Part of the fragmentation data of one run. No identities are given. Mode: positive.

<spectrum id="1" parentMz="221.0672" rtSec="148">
<mz_array>70.072 79.036 84.085 91.060 107.065 108.073 109.076 110.076 120.085 130.092 159.082 169.069 170.075 185.086 186.094 187.099</mz_array>
<intensity_array>0.03 0.03 0.05 0.03 0.19 0.68 0.03 0.04 0.06 0.03 0.05 0.07 0.06 0.83 1.00 0.03</intensity_array>
</spectrum>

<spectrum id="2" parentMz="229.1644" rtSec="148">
<mz_array>70.072 71.074 72.087 84.087 86.102 87.105 110.076 116.075 117.068 120.090 125.075 129.108 130.090 132.090 137.063 147.117 158.097 175.125</mz_array>
<intensity_array>0.57 0.06 0.17 0.39 1.00 0.06 0.16 0.57 0.05 0.04 0.04 0.12 0.21 0.04 0.04 0.18 0.10 0.20</intensity_array>
</spectrum>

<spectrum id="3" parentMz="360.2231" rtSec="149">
<mz_array>70.072 72.087 84.087 86.102 102.059 110.076 129.107 130.091 147.117 148.065 155.086 183.083 185.168 204.137 247.132 260.107 278.118 304.096</mz_array>
<intensity_array>0.16 0.16 0.23 1.00 0.20 0.28 0.33 0.26 0.34 0.30 0.21 0.18 0.56 0.26 0.18 0.22 0.24 0.59</intensity_array>
</spectrum>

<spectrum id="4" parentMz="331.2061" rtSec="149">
<mz_array>72.087 84.087 86.102 101.076 102.060 110.075 116.074 129.072 130.090 132.106 147.117 155.085 169.101 183.082 185.169 186.128 197.133 242.155</mz_array>
<intensity_array>0.25 0.29 1.00 0.18 0.15 0.34 0.15 0.17 0.25 0.18 0.24 0.21 0.14 0.18 0.30 0.17 0.16 0.18</intensity_array>
</spectrum>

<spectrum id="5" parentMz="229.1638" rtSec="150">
<mz_array>69.075 70.071 72.087 83.065 84.087 86.102 110.075 116.075 117.077 120.086 129.106 130.071 130.091 142.103 147.117 156.086 158.099 175.124</mz_array>
<intensity_array>0.09 0.47 0.20 0.04 0.16 1.00 0.16 0.74 0.05 0.06 0.06 0.04 0.12 0.05 0.06 0.03 0.09 0.23</intensity_array>
</spectrum>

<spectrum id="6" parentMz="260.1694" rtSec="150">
<mz_array>70.072 72.086 84.051 84.086 86.102 103.059 110.076 116.074 120.085 121.089 127.091 129.107 130.091 132.106 143.123 147.116 175.124 189.128</mz_array>
<intensity_array>0.26 0.07 0.16 0.32 0.52 0.18 0.10 0.06 1.00 0.12 0.07 0.21 0.34 0.63 0.33 0.18 0.06 0.14</intensity_array>
</spectrum>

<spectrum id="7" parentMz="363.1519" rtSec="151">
<mz_array>70.071 84.085 86.041 86.102 110.076 120.086 129.107 130.091 147.116 150.061 167.095 173.096 232.112 260.106 278.117 279.123 304.095 305.100</mz_array>
<intensity_array>0.04 0.08 0.14 0.08 0.17 0.06 0.06 0.06 0.04 0.06 0.06 0.05 0.04 0.26 0.39 0.05 1.00 0.12</intensity_array>
</spectrum>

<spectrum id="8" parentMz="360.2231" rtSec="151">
<mz_array>72.087 84.050 84.086 86.040 86.101 102.060 110.076 129.107 130.091 143.122 147.119 148.065 150.058 185.169 260.107 261.149 278.117 304.095</mz_array>
<intensity_array>0.13 0.10 0.14 0.13 0.41 0.08 0.18 0.18 0.17 0.11 0.12 0.11 0.08 0.22 0.22 0.10 0.36 1.00</intensity_array>
</spectrum>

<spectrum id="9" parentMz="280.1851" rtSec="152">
<mz_array>70.072 74.066 84.051 84.087 86.103 110.076 129.107 130.092 136.082 137.065 142.128 143.124 147.117 171.118 187.148 188.151 195.117 248.164</mz_array>
<intensity_array>0.52 0.14 0.11 0.55 0.43 0.13 0.42 0.44 0.13 0.20 0.36 0.14 0.66 0.29 1.00 0.13 0.15 0.41</intensity_array>
</spectrum>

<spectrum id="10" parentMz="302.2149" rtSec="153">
<mz_array>72.087 84.050 84.087 86.102 100.081 102.097 110.076 123.122 126.097 129.107 130.090 132.107 147.116 154.090 159.119 185.169 187.114 203.144</mz_array>
<intensity_array>0.36 0.17 0.35 1.00 0.41 0.31 0.23 0.15 0.21 0.29 0.27 0.09 0.24 0.10 0.10 0.34 0.11 0.15</intensity_array>
</spectrum>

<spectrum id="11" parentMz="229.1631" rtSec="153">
<mz_array>69.077 70.072 72.088 84.086 86.102 87.105 110.077 116.075 117.077 120.085 128.112 129.107 130.091 147.117 173.135</mz_array>
<intensity_array>0.06 0.36 0.08 0.11 0.85 0.04 0.10 1.00 0.06 0.03 0.04 0.07 0.13 0.05 0.03</intensity_array>
</spectrum>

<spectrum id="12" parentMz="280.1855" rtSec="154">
<mz_array>70.071 74.066 84.086 86.102 101.076 110.075 126.097 126.133 129.107 130.091 142.128 143.125 147.117 171.118 187.149 188.152 230.153 248.164</mz_array>
<intensity_array>0.34 0.18 0.48 0.36 0.18 0.08 0.09 0.08 0.47 0.45 0.40 0.16 0.51 0.30 1.00 0.07 0.09 0.40</intensity_array>
</spectrum>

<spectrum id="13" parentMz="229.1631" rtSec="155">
<mz_array>69.076 70.071 72.087 74.063 84.087 85.090 86.102 103.059 110.076 116.076 117.077 120.085 129.107 130.090 147.117 149.064 173.133 187.150</mz_array>
<intensity_array>0.08 0.34 0.07 0.03 0.27 0.04 0.82 0.03 0.04 1.00 0.05 0.05 0.09 0.17 0.10 0.04 0.05 0.03</intensity_array>
</spectrum>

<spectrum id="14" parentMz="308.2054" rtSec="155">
<mz_array>84.049 84.086 86.102 100.080 101.084 110.076 120.086 129.107 130.091 137.112 147.118 156.081 220.185 221.169 262.194 264.211 265.215 266.189</mz_array>
<intensity_array>0.07 0.20 0.16 0.14 0.07 0.34 0.13 0.17 0.13 1.00 0.12 0.15 0.13 0.39 0.17 0.75 0.09 0.36</intensity_array>
</spectrum>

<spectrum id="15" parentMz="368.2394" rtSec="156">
<mz_array>84.087 110.077 111.079 120.085 129.108 130.092 136.080 138.071 144.086 147.118 164.123 165.126 178.138 209.143 210.147 221.132 223.158 237.138</mz_array>
<intensity_array>0.08 1.00 0.07 0.11 0.08 0.05 0.12 0.09 0.18 0.07 0.39 0.06 0.08 0.57 0.07 0.05 0.07 0.15</intensity_array>
</spectrum>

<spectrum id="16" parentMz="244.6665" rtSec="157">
<mz_array>70.071 72.087 84.050 84.087 86.102 102.060 110.075 116.075 120.084 129.107 130.091 136.082 144.086 147.116 151.044 170.122 175.123 182.068</mz_array>
<intensity_array>0.19 0.33 0.18 1.00 0.60 0.23 0.29 0.16 0.11 0.46 0.52 0.09 0.14 0.42 0.11 0.09 0.20 0.09</intensity_array>
</spectrum>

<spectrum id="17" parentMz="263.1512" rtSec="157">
<mz_array>84.087 86.102 110.076 115.059 120.085 129.107 130.069 132.086 136.081 137.066 142.070 144.084 145.086 146.065 159.096 170.064 171.067 188.074</mz_array>
<intensity_array>0.28 0.72 0.12 0.14 0.29 0.17 0.18 0.47 0.11 0.15 0.32 0.52 0.17 0.12 0.68 1.00 0.16 0.39</intensity_array>
</spectrum>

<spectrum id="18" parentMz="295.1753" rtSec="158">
<mz_array>70.071 84.086 86.102 87.104 110.076 120.086 123.051 129.107 130.091 136.080 137.063 147.117 165.059 175.122 177.061 233.094 236.131 293.158</mz_array>
<intensity_array>0.09 0.28 1.00 0.09 0.19 0.66 0.12 0.44 0.37 0.50 0.28 0.44 0.15 0.12 0.12 0.14 0.16 0.12</intensity_array>
</spectrum>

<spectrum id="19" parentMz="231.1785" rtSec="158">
<mz_array>70.071 72.087 73.090 84.086 86.102 103.058 110.076 116.075 117.079 120.085 129.106 130.091 132.107 136.081 185.073 187.147</mz_array>
<intensity_array>0.26 1.00 0.07 0.18 0.68 0.03 0.05 0.70 0.06 0.09 0.03 0.11 0.10 0.05 0.04 0.06</intensity_array>
</spectrum>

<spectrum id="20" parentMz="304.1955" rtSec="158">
<mz_array>72.087 74.066 84.049 84.086 86.102 100.081 101.080 110.074 129.108 130.092 132.107 137.112 145.102 146.086 203.142 221.170 259.170 264.211</mz_array>
<intensity_array>0.06 0.10 0.07 0.12 0.25 1.00 0.08 0.10 0.08 0.08 0.20 0.13 0.40 0.33 0.07 0.06 0.06 0.09</intensity_array>
</spectrum>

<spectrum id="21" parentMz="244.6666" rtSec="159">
<mz_array>72.087 84.049 84.086 86.102 102.060 110.075 129.074 129.107 130.091 136.082 144.085 147.116 156.083 170.122 175.122 182.067 197.133 215.142</mz_array>
<intensity_array>0.32 0.25 1.00 0.68 0.20 0.29 0.12 0.40 0.88 0.12 0.17 0.32 0.26 0.14 0.15 0.35 0.17 0.16</intensity_array>
</spectrum>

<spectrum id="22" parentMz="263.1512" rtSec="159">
<mz_array>70.072 84.051 84.087 86.102 110.075 115.058 120.086 130.069 132.085 136.081 142.070 144.086 146.066 150.062 159.097 170.064 171.067 188.076</mz_array>
<intensity_array>0.12 0.10 0.16 1.00 0.11 0.11 0.29 0.19 0.19 0.10 0.21 0.23 0.12 0.10 0.24 0.90 0.23 0.23</intensity_array>
</spectrum>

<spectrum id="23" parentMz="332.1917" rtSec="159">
<mz_array>74.066 84.050 84.087 86.102 102.060 112.081 130.091 132.107 155.085 157.102 173.096 175.111 185.169 197.132 203.107 215.142 233.153 243.138</mz_array>
<intensity_array>0.12 0.21 0.09 0.50 0.57 0.15 1.00 0.46 0.32 0.20 0.50 0.35 0.11 0.17 0.08 0.11 0.14 0.12</intensity_array>
</spectrum>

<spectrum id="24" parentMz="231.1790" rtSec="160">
<mz_array>70.072 72.087 73.090 84.086 86.102 116.076 117.079 132.106</mz_array>
<intensity_array>0.17 1.00 0.04 0.04 0.44 0.57 0.04 0.09</intensity_array>
</spectrum>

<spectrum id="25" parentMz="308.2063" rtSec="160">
<mz_array>84.086 86.102 100.080 130.092 137.112 138.115 205.173 220.184 221.168 222.173 222.200 246.199 262.196 264.210 265.213 266.190 267.192 290.188</mz_array>
<intensity_array>0.06 0.08 0.05 0.06 1.00 0.09 0.05 0.12 0.43 0.06 0.07 0.05 0.14 0.76 0.10 0.36 0.04 0.05</intensity_array>
</spectrum>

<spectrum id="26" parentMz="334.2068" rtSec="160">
<mz_array>74.066 84.050 86.102 102.060 112.081 130.091 131.092 132.107 155.085 157.102 173.097 175.112 187.148 197.132 203.108 215.144 233.153 243.137</mz_array>
<intensity_array>0.13 0.11 0.24 0.26 0.12 1.00 0.07 0.26 0.09 0.14 0.22 0.33 0.10 0.11 0.09 0.09 0.17 0.07</intensity_array>
</spectrum>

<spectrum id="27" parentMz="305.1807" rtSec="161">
<mz_array>84.087 86.102 100.081 110.077 125.064 129.107 130.090 136.080 137.112 146.086 205.173 220.185 221.169 222.200 262.196 264.210 266.189 290.190</mz_array>
<intensity_array>0.09 0.14 0.41 0.05 0.05 0.05 0.07 0.05 1.00 0.11 0.05 0.09 0.43 0.08 0.16 0.66 0.34 0.06</intensity_array>
</spectrum>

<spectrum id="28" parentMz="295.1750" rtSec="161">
<mz_array>69.076 84.086 86.102 102.061 110.076 119.040 120.085 123.050 129.107 130.091 136.067 137.066 147.117 156.081 164.096 165.057 177.059 182.087</mz_array>
<intensity_array>0.04 0.06 0.39 0.04 0.07 0.04 0.20 0.06 0.09 0.10 1.00 0.05 0.06 0.04 0.08 0.06 0.07 0.04</intensity_array>
</spectrum>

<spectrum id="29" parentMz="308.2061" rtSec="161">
<mz_array>84.087 86.102 129.106 130.091 137.112 138.115 150.119 205.173 220.184 221.169 222.172 222.199 246.198 262.195 264.210 265.213 266.190 290.189</mz_array>
<intensity_array>0.07 0.09 0.04 0.06 1.00 0.07 0.04 0.05 0.09 0.39 0.05 0.06 0.04 0.16 0.62 0.10 0.33 0.04</intensity_array>
</spectrum>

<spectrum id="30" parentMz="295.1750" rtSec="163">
<mz_array>84.087 86.103 120.086 129.107 130.091 136.066 147.116 164.098 166.091 201.126</mz_array>
<intensity_array>0.05 0.11 0.14 0.05 0.04 1.00 0.05 0.14 0.03 0.03</intensity_array>
</spectrum>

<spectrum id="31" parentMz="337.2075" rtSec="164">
<mz_array>70.071 72.085 84.087 86.102 110.076 113.076 120.086 129.107 130.091 136.080 147.118 165.059 182.085 184.077 201.128 202.087 218.153 230.083</mz_array>
<intensity_array>0.28 0.32 0.48 1.00 0.45 0.23 0.60 0.92 0.74 0.73 0.80 0.33 0.39 0.28 0.40 0.37 0.38 0.57</intensity_array>
</spectrum>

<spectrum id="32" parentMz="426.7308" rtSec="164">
<mz_array>84.087 86.102 110.076 116.075 120.086 129.107 130.092 136.081 147.081 147.119 156.075 196.100 201.089 209.109 214.110 249.164 279.174 389.174</mz_array>
<intensity_array>0.11 0.38 0.49 0.12 0.17 0.16 0.18 1.00 0.15 0.15 0.12 0.12 0.11 0.19 0.13 0.14 0.12 0.26</intensity_array>
</spectrum>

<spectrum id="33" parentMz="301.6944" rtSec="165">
<mz_array>70.072 72.087 84.050 84.087 86.102 110.077 116.075 120.086 129.107 130.091 136.078 147.117 159.118 173.133 175.123 229.159 252.103 268.142</mz_array>
<intensity_array>0.43 0.42 0.27 0.39 1.00 0.44 0.51 0.25 0.40 0.37 0.20 0.28 0.20 0.56 0.58 0.34 0.19 0.18</intensity_array>
</spectrum>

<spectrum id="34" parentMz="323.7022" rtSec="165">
<mz_array>70.071 72.087 84.086 86.102 110.076 120.086 123.097 129.107 130.092 136.079 137.065 144.085 147.118 157.138 162.060 173.133 189.089 201.128</mz_array>
<intensity_array>0.19 0.26 0.42 0.88 0.36 0.37 0.19 0.48 0.62 0.24 0.20 1.00 0.53 0.32 0.31 0.25 0.27 0.29</intensity_array>
</spectrum>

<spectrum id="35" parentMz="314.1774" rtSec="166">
<mz_array>70.072 72.088 84.086 86.102 104.058 110.076 120.086 129.107 130.091 136.081 147.117 156.081 172.119 217.142 221.109 229.159 249.100 267.113</mz_array>
<intensity_array>0.20 0.20 0.34 0.45 0.17 0.93 0.14 0.25 0.28 0.40 0.18 1.00 0.31 0.14 0.23 0.20 0.19 0.25</intensity_array>
</spectrum>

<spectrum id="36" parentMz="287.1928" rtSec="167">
<mz_array>70.071 72.087 84.086 86.102 110.077 116.076 127.091 129.108 130.091 141.107 144.106 147.117 155.121 169.101 173.096 175.122 214.104 262.143</mz_array>
<intensity_array>0.26 0.49 1.00 0.55 0.16 0.20 0.23 0.73 0.74 0.18 0.13 0.60 0.13 0.15 0.13 0.13 0.14 0.48</intensity_array>
</spectrum>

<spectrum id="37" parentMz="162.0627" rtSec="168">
<mz_array>79.060 89.044 91.060 105.051 106.070 107.054 116.054 117.060 133.057 134.065 144.049 145.053 162.060</mz_array>
<intensity_array>0.03 0.39 0.04 0.05 0.06 0.13 1.00 0.10 0.08 0.40 0.66 0.07 0.46</intensity_array>
</spectrum>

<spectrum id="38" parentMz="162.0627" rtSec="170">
<mz_array>79.060 89.044 90.045 91.059 105.050 106.071 107.054 116.054 117.059 133.057 134.065 144.049 145.053 162.060</mz_array>
<intensity_array>0.03 0.42 0.03 0.04 0.04 0.06 0.13 1.00 0.09 0.06 0.37 0.56 0.06 0.41</intensity_array>
</spectrum>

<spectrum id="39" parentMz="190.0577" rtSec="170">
<mz_array>89.044 92.055 106.072 107.054 116.054 117.059 133.056 134.065 144.049 145.053 148.045 162.060 163.064</mz_array>
<intensity_array>0.11 0.09 0.03 0.06 0.49 0.03 0.03 0.37 0.53 0.04 0.15 1.00 0.05</intensity_array>
</spectrum>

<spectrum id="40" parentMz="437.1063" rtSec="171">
<mz_array>162.060 163.062 190.054 208.065 230.046 231.049 264.021 282.032</mz_array>
<intensity_array>0.24 0.03 0.03 0.05 1.00 0.13 0.05 0.12</intensity_array>
</spectrum>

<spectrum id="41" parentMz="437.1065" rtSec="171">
<mz_array>162.059 163.063 190.054 208.064 230.046 231.049 264.021 282.032</mz_array>
<intensity_array>0.23 0.03 0.03 0.04 1.00 0.11 0.04 0.11</intensity_array>
</spectrum>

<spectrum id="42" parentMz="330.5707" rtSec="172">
<mz_array>70.072 162.059 163.062 190.054 202.022 208.064 210.048 220.032 228.058 229.159 238.042 246.011 254.036 256.052 264.022 282.032 283.035 300.041</mz_array>
<intensity_array>0.04 1.00 0.10 0.05 0.05 0.04 0.07 0.09 0.06 0.09 0.12 0.05 0.07 0.12 0.16 0.35 0.04 0.07</intensity_array>
</spectrum>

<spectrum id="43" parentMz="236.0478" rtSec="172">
<mz_array>70.070 84.087 86.101 110.076 116.055 120.086 130.091 134.066 144.049 146.066 147.118 162.059 163.060 205.994 208.006 208.035 210.046 220.034</mz_array>
<intensity_array>0.07 0.19 0.18 0.19 0.18 0.08 0.18 0.14 0.24 0.08 0.07 1.00 0.07 0.08 0.08 0.08 0.10 0.15</intensity_array>
</spectrum>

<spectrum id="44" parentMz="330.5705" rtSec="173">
<mz_array>144.049 162.059 163.063 190.055 202.021 208.064 210.048 220.032 228.057 229.159 238.043 246.010 254.037 256.053 264.021 282.032 283.033 300.042</mz_array>
<intensity_array>0.05 1.00 0.10 0.05 0.06 0.06 0.08 0.09 0.07 0.05 0.12 0.05 0.08 0.15 0.15 0.38 0.04 0.07</intensity_array>
</spectrum>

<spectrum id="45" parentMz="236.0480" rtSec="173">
<mz_array>70.071 84.087 86.102 110.077 129.107 130.091 134.065 142.129 143.124 144.049 147.118 148.043 162.059 163.061 187.147 208.008 220.032 228.057</mz_array>
<intensity_array>0.13 0.48 0.68 0.16 0.18 0.41 0.21 0.14 0.08 0.22 0.26 0.09 1.00 0.09 0.30 0.08 0.15 0.13</intensity_array>
</spectrum>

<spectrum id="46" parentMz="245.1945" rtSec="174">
<mz_array>69.076 84.087 86.102 116.054 130.092 132.106 134.065 144.050 155.123 162.059 192.038 202.022 209.101 210.046 220.033 228.059 236.027 238.042</mz_array>
<intensity_array>0.08 0.23 1.00 0.08 0.08 0.06 0.06 0.12 0.11 0.73 0.05 0.06 0.06 0.09 0.14 0.10 0.05 0.14</intensity_array>
</spectrum>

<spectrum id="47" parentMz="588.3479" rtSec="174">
<mz_array>86.102 130.054 147.081 162.059 198.091 199.185 208.065 216.102 218.117 227.179 234.128 284.200 305.149 311.174 329.185 344.157 362.169 371.232</mz_array>
<intensity_array>0.48 0.23 1.00 0.20 0.21 0.94 0.15 0.15 0.57 0.47 0.19 0.30 0.15 0.17 0.18 0.14 0.36 0.15</intensity_array>
</spectrum>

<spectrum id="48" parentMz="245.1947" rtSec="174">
<mz_array>69.076 84.086 86.102 87.105 102.097 116.056 129.106 130.091 132.106 144.048 155.123 162.060 202.023 209.100 210.046 220.033 228.059 238.042</mz_array>
<intensity_array>0.10 0.11 1.00 0.05 0.04 0.04 0.05 0.06 0.05 0.05 0.05 0.28 0.05 0.08 0.04 0.05 0.05 0.06</intensity_array>
</spectrum>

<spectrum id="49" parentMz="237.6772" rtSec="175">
<mz_array>69.076 70.072 72.088 74.066 84.086 86.102 101.076 103.059 110.076 116.055 120.087 129.106 130.090 142.128 143.124 147.118 162.058 187.149</mz_array>
<intensity_array>0.10 0.10 0.10 0.13 0.74 1.00 0.13 0.10 0.14 0.10 0.19 0.13 0.70 0.36 0.10 0.43 0.30 0.49</intensity_array>
</spectrum>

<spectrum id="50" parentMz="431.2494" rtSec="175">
<mz_array>70.071 72.087 84.086 86.101 110.075 120.086 129.107 130.091 136.080 143.122 147.117 162.059 171.118 187.148 217.121 229.159 261.147 282.031</mz_array>
<intensity_array>0.34 0.29 0.30 0.76 0.32 0.83 0.49 0.32 0.48 0.44 0.38 0.94 0.35 0.75 1.00 0.43 0.29 0.27</intensity_array>
</spectrum>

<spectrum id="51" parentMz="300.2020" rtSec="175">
<mz_array>70.072 84.051 84.086 86.103 110.076 116.076 120.085 129.107 130.091 136.080 141.107 147.116 157.138 158.122 162.060 169.102 175.124 189.128</mz_array>
<intensity_array>0.36 0.09 0.31 1.00 0.33 0.26 0.34 0.26 0.21 0.09 0.20 0.18 0.21 0.10 0.16 0.11 0.09 0.11</intensity_array>
</spectrum>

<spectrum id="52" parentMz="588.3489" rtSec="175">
<mz_array>86.102 129.108 147.081 157.138 162.060 187.111 199.184 201.128 213.127 218.118 227.179 229.122 234.127 235.129 245.116 248.162 310.178 362.171</mz_array>
<intensity_array>0.49 0.27 0.70 0.19 0.21 0.32 0.54 0.53 0.22 0.29 0.31 0.42 1.00 0.20 0.20 0.26 0.26 0.20</intensity_array>
</spectrum>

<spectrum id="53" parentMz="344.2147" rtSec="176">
<mz_array>70.071 72.086 84.086 86.102 110.076 127.091 129.107 130.091 141.106 147.117 155.123 169.101 173.131 183.117 185.096 186.128 199.184 262.143</mz_array>
<intensity_array>0.18 0.18 0.40 1.00 0.28 0.28 0.47 0.41 0.43 0.58 0.15 0.18 0.15 0.15 0.22 0.20 0.18 0.42</intensity_array>
</spectrum>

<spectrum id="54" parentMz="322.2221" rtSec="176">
<mz_array>84.087 86.102 110.076 120.085 151.128 156.082 232.084 234.199 235.184 236.216 276.210 277.132 278.136 278.226 279.230 280.168 280.205 303.133</mz_array>
<intensity_array>0.14 0.15 0.20 0.11 0.95 0.11 0.11 0.14 0.44 0.11 0.26 0.13 0.48 1.00 0.15 0.16 0.40 0.15</intensity_array>
</spectrum>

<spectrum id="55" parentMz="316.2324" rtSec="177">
<mz_array>72.087 84.086 86.102 110.076 120.085 129.107 130.092 132.049 147.118 150.060 171.153 173.133 231.080 233.143 259.122 277.133 284.118 302.128</mz_array>
<intensity_array>0.09 0.06 0.38 0.10 0.06 0.09 0.08 0.06 0.07 0.07 0.12 0.11 0.30 0.09 0.36 1.00 0.14 0.34</intensity_array>
</spectrum>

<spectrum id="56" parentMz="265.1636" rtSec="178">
<mz_array>72.087 91.060 103.059 116.076 120.086 121.088 145.033 149.063 166.091 177.066 203.048 221.060 247.075</mz_array>
<intensity_array>0.28 0.03 0.07 0.11 1.00 0.08 0.04 0.03 0.10 0.07 0.05 0.13 0.07</intensity_array>
</spectrum>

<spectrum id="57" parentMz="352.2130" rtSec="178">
<mz_array>84.087 86.102 129.107 130.092 136.080 141.107 143.123 147.118 156.106 157.105 173.133 184.110 187.149 201.127 209.095 226.121 244.134 261.158</mz_array>
<intensity_array>0.27 0.70 0.63 0.22 0.23 0.24 0.17 0.31 0.45 0.14 0.19 0.15 0.65 1.00 0.22 0.20 0.16 0.34</intensity_array>
</spectrum>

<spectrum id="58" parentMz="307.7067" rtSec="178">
<mz_array>70.072 72.087 84.086 86.102 110.075 116.075 120.085 127.092 129.107 130.091 147.118 175.123 187.148 221.107 244.170 264.209 272.175 301.191</mz_array>
<intensity_array>0.38 0.30 0.41 1.00 0.72 0.25 0.30 0.37 0.61 0.68 0.48 0.63 0.46 0.22 0.48 0.36 0.33 0.38</intensity_array>
</spectrum>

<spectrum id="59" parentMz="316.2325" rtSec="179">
<mz_array>70.072 72.087 86.102 110.076 120.087 129.107 130.092 132.050 136.080 147.117 159.117 173.134 231.080 233.141 259.123 277.133 284.122 302.129</mz_array>
<intensity_array>0.13 0.12 0.70 0.36 0.13 0.11 0.11 0.10 0.11 0.13 0.28 0.12 0.34 0.11 0.42 1.00 0.14 0.33</intensity_array>
</spectrum>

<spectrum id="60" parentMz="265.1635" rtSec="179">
<mz_array>70.071 72.087 103.059 110.076 116.075 120.086 121.088 166.091 221.061</mz_array>
<intensity_array>0.03 0.33 0.08 0.05 0.10 1.00 0.08 0.10 0.03</intensity_array>
</spectrum>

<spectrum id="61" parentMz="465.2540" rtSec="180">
<mz_array>70.072 100.081 104.058 120.085 129.107 130.091 141.106 147.117 169.102 169.138 197.133 199.111 204.138 227.106 268.169 305.186 328.155 399.725</mz_array>
<intensity_array>0.31 0.20 0.54 0.20 0.44 0.36 0.19 0.29 0.25 1.00 0.51 0.30 0.50 0.51 0.27 0.79 0.28 0.33</intensity_array>
</spectrum>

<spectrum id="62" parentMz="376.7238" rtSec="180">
<mz_array>70.071 72.087 84.086 86.102 110.076 120.085 129.107 130.092 136.081 140.075 147.118 173.132 185.097 203.107 213.092 215.145 218.106 310.177</mz_array>
<intensity_array>0.22 0.20 0.28 0.93 0.31 0.43 0.47 0.37 1.00 0.24 0.58 0.38 0.20 0.24 0.36 0.19 0.29 0.33</intensity_array>
</spectrum>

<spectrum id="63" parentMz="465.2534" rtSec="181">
<mz_array>70.072 86.102 104.058 110.075 120.085 129.107 130.090 136.079 147.117 169.138 173.097 187.148 197.132 199.111 201.124 204.137 227.106 305.183</mz_array>
<intensity_array>0.48 0.63 0.46 0.41 0.40 1.00 0.54 0.44 0.45 0.99 0.40 0.73 0.60 0.48 0.33 0.50 0.66 0.83</intensity_array>
</spectrum>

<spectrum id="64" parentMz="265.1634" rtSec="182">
<mz_array>70.072 72.087 84.087 86.103 103.059 110.077 116.075 120.086 121.088 129.106 166.090 177.061</mz_array>
<intensity_array>0.08 0.13 0.06 0.04 0.11 0.09 0.21 1.00 0.07 0.04 0.04 0.03</intensity_array>
</spectrum>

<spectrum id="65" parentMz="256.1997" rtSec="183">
<mz_array>94.070 96.086 108.086 110.102 120.086 122.101 124.117 192.178 220.173 221.177 238.183 239.187</mz_array>
<intensity_array>0.04 0.06 0.06 0.04 0.04 0.04 0.04 0.04 0.70 0.08 1.00 0.12</intensity_array>
</spectrum>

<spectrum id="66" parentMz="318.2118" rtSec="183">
<mz_array>72.087 81.076 84.086 86.102 102.096 110.076 114.096 120.084 123.122 128.112 129.106 130.091 136.080 147.117 159.118 160.121 173.133 316.215</mz_array>
<intensity_array>0.17 0.08 0.13 0.43 0.48 0.11 0.14 0.07 0.19 0.10 0.11 0.08 0.07 0.08 1.00 0.08 0.31 0.08</intensity_array>
</spectrum>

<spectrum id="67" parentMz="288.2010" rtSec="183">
<mz_array>72.087 86.102 110.076 120.085 129.107 130.109 132.106 143.123 157.102</mz_array>
<intensity_array>0.26 0.23 0.05 0.05 1.00 0.04 0.05 0.11 0.06</intensity_array>
</spectrum>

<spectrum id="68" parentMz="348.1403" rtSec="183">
<mz_array>84.086 86.102 105.062 110.077 120.085 129.107 132.049 136.081 155.087 173.133 187.110 211.091 216.116 244.112 248.144 329.117 330.122 331.124</mz_array>
<intensity_array>0.06 0.21 0.13 0.10 0.09 0.13 0.53 0.08 0.09 0.12 0.08 0.11 0.09 0.42 0.08 0.16 1.00 0.14</intensity_array>
</spectrum>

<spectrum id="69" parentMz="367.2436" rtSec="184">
<mz_array>84.087 86.102 110.076 120.086 121.070 129.106 130.090 132.049 136.080 147.118 157.138 159.117 179.122 182.085 262.193 330.122 348.132 350.209</mz_array>
<intensity_array>0.36 0.73 0.31 1.00 0.24 0.25 0.39 0.25 0.35 0.30 0.27 0.24 0.99 0.32 0.34 0.93 0.88 0.91</intensity_array>
</spectrum>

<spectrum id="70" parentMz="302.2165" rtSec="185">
<mz_array>70.071 72.087 84.087 86.102 110.076 120.085 129.107 130.091 132.107 143.123 144.126 147.118 157.139 171.117 195.096 207.096 231.172 285.125</mz_array>
<intensity_array>0.06 0.49 0.08 0.55 0.14 0.12 0.10 0.10 0.08 1.00 0.06 0.05 0.25 0.06 0.31 0.05 0.07 0.09</intensity_array>
</spectrum>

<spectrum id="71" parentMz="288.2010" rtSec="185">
<mz_array>70.071 72.087 84.087 86.102 110.076 112.117 120.085 129.106 130.091 130.127 132.106 136.081 143.122 147.118 168.083 170.101 171.105 180.084</mz_array>
<intensity_array>0.06 0.45 0.11 0.31 0.17 0.09 0.13 1.00 0.10 0.12 0.11 0.07 0.20 0.05 0.07 0.30 0.06 0.06</intensity_array>
</spectrum>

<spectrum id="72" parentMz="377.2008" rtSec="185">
<mz_array>70.072 86.102 110.076 117.060 120.085 129.106 130.054 130.090 136.080 147.117 188.075 200.095 202.111 218.106 227.121 263.143 301.122 343.133</mz_array>
<intensity_array>0.31 0.41 0.24 0.34 0.37 0.25 0.17 0.18 0.46 0.17 0.17 0.23 0.24 0.85 0.25 0.40 1.00 0.84</intensity_array>
</spectrum>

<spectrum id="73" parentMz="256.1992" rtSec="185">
<mz_array>84.087 86.102 94.069 96.086 110.076 110.100 120.085 124.117 130.091 192.178 199.080 210.061 218.156 220.173 221.176 225.059 238.184 239.186</mz_array>
<intensity_array>0.10 0.07 0.04 0.05 0.10 0.04 0.19 0.04 0.04 0.04 0.07 0.05 0.04 0.65 0.06 0.17 1.00 0.12</intensity_array>
</spectrum>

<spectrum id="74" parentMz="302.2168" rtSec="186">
<mz_array>70.072 72.087 84.086 86.102 110.076 120.085 129.106 130.091 132.107 143.122 147.118 156.081 157.138 171.116 195.096 203.142 231.173 300.222</mz_array>
<intensity_array>0.12 0.43 0.18 1.00 0.32 0.26 0.13 0.11 0.25 0.69 0.17 0.07 0.48 0.07 0.19 0.23 0.07 0.09</intensity_array>
</spectrum>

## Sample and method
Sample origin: Mus musculus
Mass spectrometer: impact
This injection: method: LC-MS C18 positive ESI, maXis Impact; material: feces; time: day 64 post-infection; treatment: Trypanosoma cruzi infection (CL+Luc); infection phase: post; latitude and longitude as deposited: 32.84 N, 117.26 W; health: Chagas disease (infected); extract: 50% methanol
